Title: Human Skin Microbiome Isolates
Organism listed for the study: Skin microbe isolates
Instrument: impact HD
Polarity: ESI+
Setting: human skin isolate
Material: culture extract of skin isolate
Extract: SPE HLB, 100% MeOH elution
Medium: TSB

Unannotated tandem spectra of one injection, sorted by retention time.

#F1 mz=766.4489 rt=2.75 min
129.0771=41
155.0592=8
169.1128=18
197.1101=19
268.1523=14
286.1649=5
325.2131=6
368.1839=7
399.2535=33
400.2573=7
439.2251=7
465.2423=10
511.2850=5
536.3176=8
564.3130=22
565.3154=6
568.3064=8
635.3515=15
636.3561=6
763.4465=6
764.4340=27
766.4484=100

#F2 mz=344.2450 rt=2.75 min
70.0316=26
86.0656=85
87.0686=5
98.0311=2
120.0547=3
129.0767=2
183.1284=12
199.1619=26
211.1260=3
227.1590=2
229.1385=100
230.1422=10
231.1541=9

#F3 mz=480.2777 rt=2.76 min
70.0318=42
84.0496=21
86.0653=65
120.0538=29
127.0608=27
129.0774=63
133.0364=41
136.0513=18
155.0592=100
157.1113=44
169.1128=18
171.0559=17
183.1294=58
189.0685=22
197.1105=18
215.1212=21
226.1385=23
240.1572=18
244.1494=22
252.1190=19
337.2141=39
365.2100=19

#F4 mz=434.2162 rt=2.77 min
70.0318=18
84.0497=10
110.0438=40
120.0547=11
129.0772=39
166.0399=8
166.0648=6
176.0981=9
207.1328=7
223.1392=6
226.1029=8
234.1085=5
235.1037=6
244.1149=6
251.1362=11
263.1256=100
264.1286=17
289.1468=6
337.1417=7
351.2419=6
355.1523=9
434.2167=14

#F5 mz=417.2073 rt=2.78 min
70.0316=14
86.0291=3
116.0442=12
120.0546=20
121.0581=3
127.0612=100
128.0641=9
143.0578=2
155.0591=98
156.0623=10
171.0560=4
211.1270=17
217.1165=6
263.1263=5
274.1420=5
302.1540=7

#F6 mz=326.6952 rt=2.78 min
70.0316=29
72.0476=15
84.0131=5
86.0655=20
115.0592=4
116.0439=4
130.0247=28
147.0531=54
148.0562=3
169.1126=49
170.1160=4
183.1293=9
185.1453=46
186.1484=5
197.1100=17
211.1270=9
213.1426=24
227.0862=23
244.1143=100
245.1172=11
282.2063=3
310.2015=9

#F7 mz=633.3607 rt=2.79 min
70.0320=26
86.0656=30
120.0544=26
129.0771=37
147.0531=57
169.1128=56
171.0559=28
183.1294=100
189.0683=31
197.1100=64
211.1269=50
215.1220=39
217.1160=32
240.1185=27
243.1190=39
268.1523=26
311.1604=26
334.1306=26
357.2047=80
399.2543=45
436.2500=27
507.2895=28

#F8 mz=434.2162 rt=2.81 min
70.0314=24
84.0495=6
86.0651=7
110.0440=24
120.0547=14
129.0771=29
136.0522=5
141.0785=16
143.0941=7
166.0651=9
169.0762=31
176.0977=5
217.1170=5
226.1028=6
244.1131=7
245.1136=6
251.1353=9
263.1254=100
264.1286=17
351.2394=5
355.1530=7
434.2170=7

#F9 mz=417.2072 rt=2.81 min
70.0318=14
84.0497=2
86.0653=3
110.0434=4
116.0441=13
120.0544=22
127.0612=100
128.0645=9
129.0768=4
155.0592=100
156.0623=9
217.1178=6
245.1151=2
263.1248=7
274.1424=5
302.1392=7

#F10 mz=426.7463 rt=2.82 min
70.0317=19
86.0656=7
116.0439=7
120.0545=8
155.0594=24
169.1128=23
183.1296=40
185.1454=12
197.1102=18
211.1269=44
215.1222=100
216.1254=9
217.1168=39
218.1193=6
240.1559=6
244.1510=26
245.1138=7
252.1203=12
310.2023=13
337.2145=27
338.2175=6
365.2103=14

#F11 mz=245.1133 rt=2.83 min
70.0317=12
98.0305=6
103.0258=6
105.0412=2
111.9992=3
120.0546=50
121.0575=3
125.0457=3
126.0534=3
131.0240=3
137.0469=4
148.0525=4
153.0435=12
154.0512=100
155.0546=6
172.0910=19
217.1166=9
245.1138=9

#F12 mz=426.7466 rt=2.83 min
70.0318=27
86.0654=10
116.0440=17
120.0546=11
155.0591=27
169.1127=52
183.1296=75
184.1333=8
185.1452=10
197.1104=44
211.1269=100
212.1301=12
215.1222=88
216.1251=8
217.1168=43
244.1510=30
245.1137=9
252.1203=13
310.2015=26
312.1812=13
337.2144=29
365.2104=14

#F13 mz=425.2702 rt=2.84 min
70.0318=49
86.0654=19
116.0439=26
120.0550=17
127.0609=12
129.0775=10
155.0593=45
169.1127=87
170.1154=10
183.1297=98
184.1329=13
197.1104=47
211.1268=100
212.1294=15
215.1219=43
217.1166=33
240.1560=9
244.1509=26
252.1201=15
310.2016=17
337.2133=24
365.2091=11

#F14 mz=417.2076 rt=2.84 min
70.0317=18
84.0498=4
86.0655=10
110.0435=7
116.0433=12
120.0545=24
127.0612=100
128.0635=8
129.0767=8
132.0772=3
143.0946=7
155.0591=100
156.0615=10
173.1073=11
183.1285=3
199.1259=3
201.1070=4
217.1171=8
245.1148=4
263.1257=8
274.1414=4
302.1384=6

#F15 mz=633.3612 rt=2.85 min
70.0317=13
86.0657=18
101.0423=10
182.0618=12
183.1299=91
184.1330=10
211.1271=100
212.1304=13
242.1352=22
247.0934=16
292.1179=70
293.1027=64
294.1049=10
310.1291=56
311.1323=10
324.2188=15
339.1937=56
340.1964=12
452.2821=22
520.2744=48
521.2776=16
633.3611=81

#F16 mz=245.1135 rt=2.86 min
70.0316=16
98.0305=8
103.0257=7
105.0421=2
112.0002=3
120.0545=64
121.0574=3
125.0461=3
126.0525=4
131.0253=3
137.0472=4
148.0529=5
153.0431=13
154.0511=100
155.0541=6
172.0913=20
217.1168=8
245.1141=9

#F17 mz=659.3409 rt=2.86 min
70.0316=6
143.0940=2
169.0763=3
171.0923=4
217.1168=22
218.1201=3
245.0990=100
246.1026=12
268.1529=9
316.1545=2
387.2323=4
392.1747=6
415.2282=3
489.2307=15
490.2338=5
560.2712=2

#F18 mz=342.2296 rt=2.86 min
70.0318=36
71.0356=2
72.0476=3
86.0654=35
102.0264=4
110.0444=2
116.0429=3
120.0551=3
133.0365=3
170.0961=2
183.1291=14
185.1466=6
197.1099=3
211.1259=5
213.0696=8
215.1226=32
216.1261=2
229.1388=100
230.0981=4
230.1417=10
243.1190=24
244.1237=2

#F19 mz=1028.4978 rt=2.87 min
183.1299=8
211.1273=7
212.0861=31
229.1397=6
309.1460=10
394.2382=10
413.1982=7
414.1926=6
422.2352=27
423.2372=7
502.2483=100
503.2520=24
527.2452=8
624.2995=9
713.3484=94
714.3515=35
715.3528=8
737.3873=24
738.3893=8
794.4089=9
881.4389=7
1028.4963=89

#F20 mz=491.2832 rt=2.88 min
70.0318=17
116.0436=3
120.0548=2
129.0772=6
130.0247=3
136.0515=45
137.0548=5
147.0533=7
169.1128=2
183.1299=5
227.0868=4
229.1390=100
230.1419=15
235.1287=15
236.1320=3
244.1145=12
263.1255=2
408.2180=2
426.2296=4

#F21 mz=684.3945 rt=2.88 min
70.0315=6
86.0655=10
129.0771=4
133.0358=4
155.0595=4
171.0556=5
185.1458=6
189.0688=4
213.0696=9
213.1437=3
215.1222=19
230.0978=100
231.1009=12
243.1193=96
244.1211=15
329.1723=7
342.1926=3
356.2094=46
357.2133=11
427.2859=6
455.2820=10
456.2845=3

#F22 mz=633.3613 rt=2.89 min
70.0315=32
86.0657=48
120.0543=23
129.0775=40
155.0595=30
171.0560=36
183.1297=92
189.0677=41
211.1268=100
212.1283=17
217.1029=22
226.1030=18
242.1348=19
244.1147=18
247.0942=16
292.1177=61
293.1018=61
310.1293=42
314.1606=46
339.1932=49
520.2742=36
633.3592=61

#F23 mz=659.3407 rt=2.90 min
70.0316=17
86.0654=12
115.0596=8
120.0549=9
129.0772=12
143.0945=9
155.0592=11
171.0559=15
183.1302=13
189.0675=14
211.1267=13
217.1166=24
226.1022=16
229.1397=11
244.1145=14
245.0986=100
246.1035=15
268.1525=11
326.1978=12
439.2856=10
489.2316=14
657.3247=12

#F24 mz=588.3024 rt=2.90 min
70.0318=15
120.0546=10
166.0650=34
167.0686=4
169.1126=100
170.1158=12
181.0774=19
197.1101=70
198.1135=9
199.0895=3
209.0747=22
210.0774=3
229.1023=3
263.1257=90
264.1290=17
298.1649=4
308.1493=3
326.1611=51
327.1642=10
374.1636=8
392.1749=8
588.3019=15

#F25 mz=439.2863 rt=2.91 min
70.0317=21
84.0497=4
86.0655=9
98.0309=7
126.0294=9
129.0771=8
167.0967=2
169.1127=11
183.1297=23
184.1325=3
195.0942=6
197.1100=6
211.1267=14
212.1293=2
213.1061=2
229.1388=100
230.1421=14
263.1254=8
326.1976=70
327.2004=14

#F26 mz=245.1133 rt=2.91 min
70.0317=12
91.0239=2
98.0309=21
103.0255=9
105.0414=2
111.9995=3
120.0545=86
121.0583=5
125.0449=2
126.0530=3
131.0244=3
137.0469=4
148.0527=2
153.0433=12
154.0512=100
155.0545=6
172.0916=18
217.1159=7
245.1132=10

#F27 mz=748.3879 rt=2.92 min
86.0653=14
136.0514=42
156.0554=11
169.1129=47
171.0556=16
181.0776=27
189.0676=18
197.1101=51
217.1172=11
231.1544=22
244.1141=25
245.1129=21
275.0889=12
292.1178=50
300.1446=18
328.2133=100
329.2168=18
351.1947=18
421.1665=33
457.2617=19
746.4188=18
748.3794=35

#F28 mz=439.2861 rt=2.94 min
70.0318=18
86.0656=8
98.0309=8
126.0292=9
129.0772=4
167.0977=2
169.1123=4
183.1295=24
184.1327=3
195.0943=5
197.1100=3
211.1265=15
212.1296=2
229.1389=100
230.1423=14
263.1256=3
326.1972=69
327.2007=14
328.2029=2

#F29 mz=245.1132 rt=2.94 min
70.0318=15
91.0240=2
98.0308=24
103.0255=9
111.9998=3
120.0544=89
121.0576=7
125.0455=3
126.0534=3
131.0238=3
137.0459=4
148.0530=2
153.0431=13
154.0511=100
155.0543=6
172.0914=18
173.0941=2
217.1162=8
245.1132=9

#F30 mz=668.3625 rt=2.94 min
70.0315=8
129.0775=3
155.0591=4
167.0610=8
171.0551=4
183.1304=6
184.0885=11
189.0675=4
195.0582=6
201.1052=10
212.0853=55
213.0885=6
229.1388=100
230.1418=14
244.1133=5
309.1360=8
326.1623=6
343.1889=7
423.2186=4
440.2448=37
441.2487=12
555.3124=3

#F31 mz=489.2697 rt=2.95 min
70.0317=24
116.0440=26
120.0546=13
129.0769=17
136.0516=10
155.0588=12
169.1125=100
170.1160=11
175.0990=20
197.1103=26
226.1390=15
227.0865=12
245.1136=43
263.1248=27
338.1260=24
354.2054=10
369.2290=10
371.2317=13
409.2019=13
411.2296=15
428.2563=81
429.2588=21

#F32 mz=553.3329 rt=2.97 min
70.0317=5
86.0656=4
126.0292=3
141.0782=2
155.0955=4
183.0931=4
195.0943=4
200.1212=25
201.1241=3
228.1181=6
229.1388=76
230.1421=11
325.1761=3
326.1975=100
327.2004=22
328.2041=2

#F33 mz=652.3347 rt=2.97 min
70.0316=15
86.0651=7
120.0545=6
129.0765=6
136.0512=23
155.0590=5
171.0553=7
183.1293=26
211.1270=36
212.1273=6
217.1157=5
226.1033=6
233.1131=14
244.1140=10
261.1093=10
279.1211=100
280.1249=19
326.1966=6
374.1998=12
427.2487=13
442.1911=11
652.3333=19

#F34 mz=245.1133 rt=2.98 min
70.0311=11
86.0658=15
91.0248=4
98.0307=24
103.0252=11
105.0425=4
112.0002=4
120.0546=100
121.0581=9
129.0434=3
146.0367=6
148.0539=3
153.0433=11
154.0514=99
155.0544=9
156.0519=3
159.0668=3
160.0908=3
172.0924=16
179.0362=3
217.1163=8
245.1120=11

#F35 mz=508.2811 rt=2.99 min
70.0317=25
120.0547=27
136.0514=84
147.0898=19
155.0593=36
183.1298=36
217.1168=75
218.1198=12
226.1389=17
233.1128=39
244.1508=100
245.1138=32
245.1542=14
252.1204=26
261.1099=37
304.6805=15
337.2145=79
338.2172=18
365.2105=52
366.2136=12
426.7469=19
508.2809=16

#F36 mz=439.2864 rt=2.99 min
70.0317=19
86.0655=11
98.0308=5
116.0439=7
126.0296=5
183.1296=82
184.1327=10
211.1268=57
212.1297=7
229.1387=100
230.1418=14
324.2183=6
326.1973=30
327.2003=6
342.2300=2
439.2856=4

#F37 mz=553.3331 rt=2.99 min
70.0320=6
86.0656=5
126.0291=4
129.0774=2
141.0781=3
155.0959=5
183.0932=4
183.1301=2
195.0940=4
200.1210=27
201.1236=3
228.1182=6
229.1389=82
230.1420=12
325.1759=3
326.1973=100
327.2003=23
328.2015=2

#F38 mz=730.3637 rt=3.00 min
70.0316=10
129.0771=11
147.0898=10
155.0592=3
171.0561=5
211.1264=4
217.1167=27
218.1203=5
226.1389=17
244.1157=5
244.1508=100
245.1124=7
245.1541=14
302.1600=7
340.1236=20
341.1256=4
391.2277=6
459.2013=5
487.1973=3
488.2835=14
489.2838=4
730.3617=95

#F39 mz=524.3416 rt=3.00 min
70.0318=28
116.0439=40
120.0548=57
136.0513=96
155.0593=9
169.1128=38
183.1297=8
197.1102=28
211.1267=7
213.1427=10
215.1224=11
217.1166=100
218.1197=14
233.1128=92
234.1152=12
245.1138=65
246.1172=11
261.1097=85
262.1134=13
263.1258=52
360.1836=18
408.1860=23

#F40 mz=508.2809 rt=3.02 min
70.0316=15
120.0545=12
129.0769=7
136.0514=50
147.0896=7
155.0593=16
183.1296=18
217.1167=29
226.1384=8
229.1388=100
230.1418=20
233.1130=14
244.1507=39
245.1136=12
245.1536=6
249.1449=13
252.1200=10
261.1094=13
337.2143=32
338.2173=8
365.2106=20
426.7467=6

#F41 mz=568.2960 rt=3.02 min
70.0317=15
86.0657=3
129.0769=4
167.0599=4
169.1126=100
170.1160=15
183.1293=4
195.0581=4
197.1101=34
198.1122=5
213.0689=6
227.0876=3
231.1542=8
241.0671=9
255.0836=6
292.1180=4
328.2133=28
329.2165=5
338.1258=27
339.1284=7
409.2015=11
437.1970=4

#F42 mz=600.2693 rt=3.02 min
70.0319=16
86.0657=41
102.0266=65
150.0357=26
155.0593=11
181.0771=48
183.1287=20
197.1099=77
198.1114=13
209.0745=69
211.1270=20
215.1221=47
226.1026=13
243.1187=11
244.1146=12
263.1277=23
310.1284=17
338.1251=100
339.1273=20
423.2178=40
424.2208=11
489.2665=27

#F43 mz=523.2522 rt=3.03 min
70.0318=24
116.0438=34
120.0545=58
136.0514=92
137.0547=9
155.0594=8
169.1124=7
183.1299=7
215.1222=8
217.1168=100
218.1201=17
233.1126=83
234.1156=15
245.1141=57
246.1173=10
261.1099=78
262.1129=15
263.1253=46
264.1293=8
360.1839=19
408.1852=21
523.2527=17

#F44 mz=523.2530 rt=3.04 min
70.0316=29
116.0438=33
120.0545=62
121.0574=6
136.0513=97
137.0549=9
155.0589=10
169.1124=6
183.1295=7
217.1168=100
218.1192=18
233.1129=75
234.1163=14
245.1136=56
246.1169=10
261.1099=68
262.1129=13
263.1258=47
264.1286=8
360.1831=14
408.1848=20
523.2541=15

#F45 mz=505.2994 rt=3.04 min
70.0317=18
86.0652=10
120.0548=11
127.0606=5
129.0770=7
136.0513=48
137.0545=6
155.0589=17
183.1295=16
211.0908=9
215.1217=6
217.1170=11
229.1387=100
230.1418=15
233.1133=4
243.1196=7
244.1509=11
245.1145=6
249.1446=14
252.1204=5
337.2137=12
365.2109=5

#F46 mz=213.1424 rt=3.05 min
70.0314=20
72.0115=19
72.0478=16
81.0387=7
84.0503=14
86.0651=28
98.0309=17
98.0674=7
100.0458=6
110.0313=9
113.0089=14
114.0145=5
114.0647=31
138.1031=28
140.1198=100
141.1277=6
154.0512=30
168.1182=20
183.1293=8
185.0513=13
211.0668=5
211.1252=9

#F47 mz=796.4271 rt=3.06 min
70.0317=18
86.0657=14
155.0595=18
169.1121=16
171.0549=15
183.1295=52
211.1265=34
226.1015=15
229.1384=14
244.1145=27
254.1356=19
263.1255=17
292.1174=39
293.1028=40
310.1294=48
326.1995=19
339.1932=61
340.1946=13
475.2614=13
520.2742=100
521.2772=32
737.4019=18

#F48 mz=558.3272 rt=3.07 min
70.0317=9
98.0312=2
126.0295=5
166.0651=2
167.0967=3
171.1285=8
195.0942=5
199.1260=4
263.1257=99
264.1289=18
360.1836=100
361.1870=26
362.1898=3

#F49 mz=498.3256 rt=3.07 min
70.0317=6
86.0656=6
127.0612=45
128.0642=3
155.0592=100
156.0624=10
183.1296=8
185.1453=3
211.1264=4
229.1383=2
231.1544=4
240.1555=21
241.1586=3
250.1405=3
268.1523=30
269.1552=5
322.2035=2
339.2297=9
340.2335=2
367.2260=5

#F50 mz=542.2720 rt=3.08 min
70.0319=25
84.0498=11
120.0546=12
129.0772=18
136.0511=17
166.0654=11
169.1127=34
181.0771=9
197.1104=15
200.1214=19
208.0795=9
209.0761=7
215.1224=36
217.1169=12
226.1391=16
245.1149=8
263.1255=100
264.1288=18
326.1607=12
341.1725=8
405.1743=12
519.2582=8

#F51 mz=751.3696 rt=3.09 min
70.0317=9
136.0516=16
166.0652=26
169.1129=22
197.1103=27
209.0748=14
233.1131=32
261.1099=50
262.1133=8
263.1257=79
264.1291=13
326.1615=57
327.1645=10
342.1728=11
360.1838=28
374.1638=11
392.1749=13
461.2356=20
489.2313=100
490.2347=28
588.3024=11
751.3693=91

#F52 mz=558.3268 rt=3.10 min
70.0316=9
120.0547=2
126.0297=5
136.0513=3
166.0651=3
167.0969=2
171.1286=8
183.1295=2
195.0943=5
199.1258=5
206.0998=3
229.1391=5
230.1420=2
263.1257=100
264.1290=19
327.2002=2
360.1836=99
361.1868=26
362.1893=3

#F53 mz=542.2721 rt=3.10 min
70.0318=30
84.0499=11
86.0652=11
120.0550=15
129.0775=19
136.0518=17
166.0644=11
169.1129=27
181.0772=9
183.1296=10
197.1103=19
200.1212=26
201.1060=10
211.1270=12
215.1223=58
217.1177=13
226.1391=17
263.1256=100
264.1279=19
326.1619=12
341.1716=9
405.1752=12

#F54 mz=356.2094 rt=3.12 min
70.0318=7
84.0131=27
85.0157=2
86.0657=85
87.0683=5
120.0546=2
129.0410=46
130.0439=2
132.0768=29
133.0797=2
141.0780=2
153.0793=5
169.1125=8
183.1031=2
197.1102=100
198.1130=10
223.1013=3
229.1398=3
240.1297=8
245.1680=2

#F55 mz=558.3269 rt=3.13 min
70.0319=8
98.0310=2
120.0545=3
126.0296=6
129.0771=2
136.0515=2
167.0964=3
171.1283=7
183.1298=3
185.0726=2
195.0945=5
197.1097=2
199.1258=5
200.0854=2
206.0997=8
229.1386=7
263.1255=100
264.1286=19
327.1996=2
360.1835=98
361.1863=27
362.1877=3

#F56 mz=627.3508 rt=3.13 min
70.0319=9
120.0546=9
127.0608=8
155.0592=35
183.1295=16
217.1164=27
229.1389=97
230.1418=14
240.1558=7
245.1137=21
252.1204=10
268.1526=8
286.1642=40
337.2144=20
365.2101=15
383.2218=100
384.2246=21
484.2876=10
512.2839=10
530.2956=11
624.0327=7
627.3500=32

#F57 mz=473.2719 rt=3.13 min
70.0318=19
86.0656=5
120.0544=12
126.0297=2
129.0773=3
132.0763=2
183.1295=9
195.0942=2
197.1090=2
211.1269=3
217.1168=39
218.1196=5
229.1386=100
230.1416=15
245.1135=12
263.1262=4
279.1572=4
360.1824=3
376.2160=7
473.2715=6

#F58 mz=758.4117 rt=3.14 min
70.0318=4
171.0921=3
199.0895=9
217.1171=18
227.0867=28
228.0898=3
229.1024=6
245.1131=13
247.1147=5
268.1526=9
302.1601=4
326.1613=4
344.1729=100
345.1758=18
387.2316=4
415.2280=4
471.2206=4
491.2470=7
588.3021=33
589.3048=13
659.3411=3
758.4116=8

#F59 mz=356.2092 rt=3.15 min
69.0354=3
70.0314=12
84.0137=36
86.0655=94
87.0692=5
98.0656=6
110.0427=4
120.0545=6
129.0408=43
130.0430=6
132.0771=28
136.0511=4
141.0381=4
141.0780=7
152.0858=4
153.0797=6
169.1124=6
183.1289=4
197.1102=100
198.1115=14
229.1376=9
240.1293=8

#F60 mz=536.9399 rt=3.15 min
70.0317=18
84.0498=14
120.0547=12
129.0771=21
136.0513=14
166.0650=11
169.1128=24
181.0772=7
183.1296=6
197.1102=13
209.0751=6
211.1269=7
217.1167=11
226.1391=22
240.1192=10
245.1138=10
263.1257=100
264.1284=17
326.1616=10
371.1678=7
389.1787=15
511.2600=6

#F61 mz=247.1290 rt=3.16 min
72.0476=5
85.0089=4
91.0241=7
100.0471=3
103.0257=13
105.0414=7
113.0073=20
117.0437=6
119.0464=3
120.0545=100
121.0587=7
129.0449=3
130.0406=2
131.0471=2
132.0560=2
142.0538=2
156.0673=7
157.0800=3
174.1071=66
175.1097=5
202.1052=3
219.1312=5

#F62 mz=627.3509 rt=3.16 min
70.0317=29
120.0546=33
155.0591=82
183.1294=64
211.1270=33
217.1167=59
229.1388=100
240.1555=30
245.1140=43
252.1199=21
263.1248=30
268.1516=26
286.1637=36
302.1379=20
326.1965=25
337.2141=68
365.2100=54
383.2213=77
484.2903=49
512.2839=47
624.0338=35
627.3516=81

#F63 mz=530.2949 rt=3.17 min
70.0317=9
120.0545=7
127.0612=31
128.0641=3
155.0593=45
156.0624=4
183.1298=4
217.1167=4
229.1388=100
230.1420=15
245.1133=2
274.1420=3
284.1260=8
302.1386=5
376.2153=3
